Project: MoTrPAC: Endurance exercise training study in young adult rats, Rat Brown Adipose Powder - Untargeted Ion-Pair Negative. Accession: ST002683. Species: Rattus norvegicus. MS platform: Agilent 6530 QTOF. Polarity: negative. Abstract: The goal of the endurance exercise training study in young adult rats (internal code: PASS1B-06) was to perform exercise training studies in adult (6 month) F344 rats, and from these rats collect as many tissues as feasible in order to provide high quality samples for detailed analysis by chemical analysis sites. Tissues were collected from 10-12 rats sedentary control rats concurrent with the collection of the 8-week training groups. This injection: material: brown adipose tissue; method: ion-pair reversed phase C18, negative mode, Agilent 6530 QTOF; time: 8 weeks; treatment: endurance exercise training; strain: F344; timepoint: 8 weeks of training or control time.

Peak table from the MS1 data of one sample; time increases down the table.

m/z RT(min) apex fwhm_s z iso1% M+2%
428.993 6.46 2.7e3 4 - - -
447.048 6.46 2.4e3 5 - - -
454.991 6.46 2.4e3 5 - - -
354.937 6.46 2.2e3 8 - - -
370.968 6.46 2.1e3 4 - - -
186.994 6.46 2.1e3 9 - - -
565.014 6.46 2.1e3 7 - - -
338.962 6.46 2.1e3 7 - - -
559.000 6.46 2.0e3 8 - - -
466.946 6.46 1.8e3 5 - - -
411.020 6.48 5.8e3 8 - - -
286.969 6.48 4.7e3 10 - - -
371.005 6.48 4.3e3 11 - - -
535.010 6.48 3.8e3 7 - - -
418.966 6.48 3.4e3 8 - - -
401.014 6.48 3.3e3 5 - - -
208.984 6.48 3.2e3 8 - - -
444.961 6.48 2.9e3 13 - - -
206.961 6.48 2.9e3 9 - - -
342.979 6.48 2.5e3 8 - - -
405.003 6.48 2.4e3 7 - - -
288.963 6.48 2.2e3 11 - - -
420.963 6.48 2.2e3 6 - - -
500.969 6.48 2.0e3 7 - - -
362.953 6.48 2.0e3 12 - - -
453.008 6.50 5.3e3 9 - - -
306.952 6.50 4.3e3 10 - - -
388.955 6.50 3.9e3 13 - - -
146.983 6.50 3.6e3 7 - - -
450.974 6.50 3.4e3 13 - - -
312.969 6.50 2.9e3 9 - - -
417.033 6.50 2.8e3 12 - - -
111.021 6.50 2.3e3 5 - - -
486.946 6.50 1.9e3 8 - - -
287.052 6.51 2.9e3 5 - - -
376.919 6.51 2.8e3 9 - - -
532.980 6.51 2.2e3 10 - - -
480.986 6.53 5.9e3 8 1 26 -
229.012 6.53 5.3e3 8 - - -
416.981 6.53 5.0e3 13 - - -
348.971 6.53 3.7e3 5 - - -
528.981 6.53 2.9e3 7 - - -
394.969 6.53 2.8e3 5 - - -
368.153 6.53 2.5e3 17 - - -
300.009 6.53 2.3e3 15 - - -
326.986 6.53 2.1e3 6 - - -
452.910 6.53 2.0e3 9 - - -
368.926 6.53 1.9e3 6 - - -
402.989 6.53 1.8e3 4 - - -
398.982 6.55 7.9e3 15 1 21 49
358.946 6.55 7.8e3 14 - - -
463.013 6.55 6.3e3 8 - - -
282.958 6.55 5.9e3 12 - - -
341.022 6.55 4.9e3 9 - - -
474.967 6.55 3.7e3 21 - - -
470.960 6.55 2.6e3 6 - - -
216.854 6.55 2.5e3 16 - - -
574.951 6.55 2.4e3 7 - - -
374.934 6.55 2.3e3 6 - - -
494.935 6.55 2.0e3 9 - - -
393.016 6.55 1.8e3 8 - - -
200.955 6.56 5.8e3 9 - - -
392.965 6.56 4.6e3 16 - - -
516.956 6.56 4.6e3 13 - - -
482.976 6.56 4.2e3 12 - - -
522.964 6.56 3.8e3 15 - - -
311.014 6.56 3.6e3 7 - - -
408.987 6.56 3.5e3 11 - - -
436.946 6.56 2.9e3 14 - - -
534.912 6.56 2.5e3 14 - - -
382.014 6.56 2.2e3 14 - - -
296.903 6.56 1.9e3 12 - - -
440.957 6.58 5.3e3 11 - - -
364.966 6.58 4.3e3 10 - - -
434.950 6.58 4.2e3 10 - - -
99.926 6.58 3.9e3 16 - - -
176.989 6.58 3.8e3 13 - - -
442.964 6.58 3.3e3 8 - - -
469.020 6.58 2.9e3 7 - - -
236.947 6.58 2.5e3 13 - - -
495.061 6.58 2.5e3 4 - - -
220.996 6.58 2.2e3 6 - - -
490.987 6.58 1.8e3 12 - - -
347.046 6.60 6.0e3 8 - - -
531.092 6.60 5.6e3 5 - - -
287.025 6.60 5.3e3 7 - - -
334.978 6.60 3.3e3 16 - - -
193.983 6.60 3.1e3 4 - - -
555.085 6.60 3.0e3 6 - - -
377.055 6.60 3.0e3 7 - - -
418.976 6.60 2.8e3 7 - - -
548.998 6.60 2.8e3 5 - - -
404.965 6.60 2.7e3 6 - - -
194.938 6.60 2.5e3 7 - - -
406.978 6.60 2.1e3 7 - - -
305.023 6.61 6.9e3 15 - - -
283.068 6.61 5.0e3 5 - - -
491.115 6.61 4.6e3 5 - - -
92.929 6.61 3.9e3 8 - - -
369.025 6.61 3.0e3 8 - - -
567.067 6.61 2.7e3 7 - - -
451.031 6.61 2.6e3 5 - - -
94.926 6.61 2.5e3 7 - - -
264.040 6.61 2.3e3 4 - - -
315.096 6.61 2.2e3 7 - - -
662.997 6.61 2.1e3 7 - - -
194.939 6.61 1.9e3 30 - - -
669.013 6.61 1.9e3 7 - - -
431.149 6.63 5.8e3 5 1 23 23
261.039 6.63 5.1e3 5 - - -
100.934 6.63 4.7e3 16 - - -
117.929 6.63 4.2e3 17 - - -
493.109 6.63 4.1e3 7 - - -
429.155 6.63 4.1e3 5 - - -
527.073 6.63 3.9e3 7 - - -
345.018 6.63 3.2e3 7 - - -
403.023 6.63 3.1e3 7 - - -
319.026 6.63 3.0e3 4 - - -
507.134 6.63 2.9e3 5 - - -
309.062 6.63 2.9e3 5 - - -
301.055 6.63 2.8e3 5 - - -
589.138 6.63 2.7e3 5 - - -
131.945 6.63 2.7e3 16 - - -
543.048 6.63 2.4e3 5 - - -
533.033 6.63 2.3e3 7 - - -
225.065 6.63 2.3e3 5 - - -
114.935 6.63 2.2e3 14 - - -
547.055 6.63 2.2e3 7 - - -
391.075 6.63 1.9e3 5 - - -
132.924 6.65 7.3e3 17 - - -
525.078 6.65 6.3e3 8 - - -
387.025 6.65 5.8e3 14 - - -
367.089 6.65 5.5e3 7 - - -
346.297 6.65 5.5e3 17 1 29 -
323.042 6.65 4.8e3 6 - - -
379.043 6.65 4.5e3 9 - - -
461.048 6.65 4.3e3 7 - - -
399.026 6.65 3.8e3 6 - - -
369.083 6.65 3.5e3 7 - - -
421.013 6.65 3.4e3 6 - - -
307.068 6.65 3.4e3 6 - - -
449.092 6.65 3.3e3 7 - - -
325.034 6.65 3.1e3 5 - - -
485.063 6.65 3.1e3 6 - - -
321.074 6.65 2.8e3 5 - - -
505.140 6.65 2.7e3 5 - - -
451.086 6.65 2.6e3 7 - - -
345.118 6.65 2.6e3 5 - - -
429.029 6.65 2.6e3 6 - - -
405.042 6.65 2.4e3 6 - - -
569.062 6.65 2.3e3 5 - - -
643.051 6.65 2.2e3 6 - - -
337.028 6.65 2.1e3 5 - - -
427.028 6.65 2.0e3 12 - - -
118.928 6.65 2.0e3 14 - - -
164.891 6.65 1.9e3 6 - - -
426.026 6.65 1.8e3 16 - - -
498.984 6.66 6.9e3 14 - - -
374.992 6.66 5.8e3 17 - - -
480.982 6.66 5.5e3 9 - - -
115.921 6.66 3.9e3 17 - - -
347.013 6.66 3.9e3 11 - - -
587.005 6.66 3.7e3 14 - - -
456.996 6.66 3.6e3 19 - - -
580.989 6.66 3.4e3 12 - - -
223.020 6.66 3.2e3 14 - - -
598.955 6.66 3.1e3 13 - - -
258.992 6.66 2.9e3 13 - - -
263.037 6.66 2.9e3 7 - - -
249.055 6.66 2.7e3 4 - - -
321.017 6.66 2.3e3 6 - - -
376.923 6.66 2.2e3 7 - - -
416.931 6.66 1.9e3 8 - - -
378.912 6.66 1.9e3 11 - - -
158.939 6.66 1.8e3 19 - - -
640.944 6.66 1.8e3 11 - - -
537.032 6.66 1.8e3 6 - - -
316.979 6.68 6.9e3 19 - - -
185.043 6.68 2.7e3 4 - - -
457.050 6.68 2.6e3 4 - - -
218.982 6.68 2.4e3 7 - - -
476.142 6.68 2.2e3 14 - - -
394.959 6.68 2.2e3 6 - - -
346.055 6.68 2.1e3 16 - - -
524.975 6.68 2.1e3 7 - - -
604.971 6.68 2.1e3 15 - - -
511.019 6.68 2.1e3 9 - - -
349.051 6.68 2.0e3 11 - - -
459.040 6.70 3.1e3 5 - - -
638.963 6.70 2.0e3 6 - - -
495.047 6.70 1.8e3 4 - - -
335.013 6.71 7.4e3 11 - - -
290.966 6.71 7.1e3 10 - - -
390.933 6.71 6.1e3 11 - - -
310.925 6.71 4.3e3 11 - - -
508.966 6.71 3.2e3 9 - - -
397.080 6.71 3.0e3 4 - - -
228.965 6.71 2.8e3 4 - - -
472.933 6.71 2.8e3 11 - - -
392.929 6.71 2.7e3 11 - - -
